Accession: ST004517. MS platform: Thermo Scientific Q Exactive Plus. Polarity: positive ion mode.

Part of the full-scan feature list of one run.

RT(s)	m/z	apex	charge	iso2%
486	437.2904	3.8e6	2	-
486	425.7523	9.2e5	2	-
486	428.7772	7.7e5	2	-
487	415.2416	2.6e6	2	-
487	356.2544	1.1e6	1	-
488	408.2132	1.9e6	1	-
488	327.1803	8.8e5	1	-
489	636.3798	3.7e6	1	6
489	404.2329	1.8e6	2	-
489	542.2703	1.3e6	1	-
489	271.0602	9.7e5	1	-
489	412.7462	8.4e5	-	-
489	406.7287	7.8e5	2	-
489	619.3531	6.2e5	1	-
489	474.3270	6.2e5	1	-
489	475.2985	9.2e5	2	-
490	478.2756	2.4e6	1	4
491	842.4947	1.1e6	1	13
493	386.2564	8.9e5	2	-
493	413.2380	4.7e6	2	-
494	88.0757	2.8e6	-	-
494	444.2801	1.4e6	2	-
494	372.2492	1.1e6	1	-
494	222.1125	9.2e5	1	-
495	872.5415	4.2e6	1	14
495	459.3033	3.7e6	2	-
495	447.7655	8.1e5	2	-
496	337.1756	1.5e6	1	-
496	358.2334	1.2e6	1	-
496	650.3588	7.3e5	1	-
497	551.2703	3.1e6	1	5
497	437.2544	2.8e6	2	-
497	497.3113	8.9e5	2	-
497	426.2457	1.8e6	2	-
497	434.7592	6.9e5	-	-
498	428.7414	9.0e5	2	-
500	680.4060	3.5e6	1	10
500	349.2202	1.7e6	2	-
500	229.1437	1.2e6	1	-
500	340.7070	8.4e5	2	-
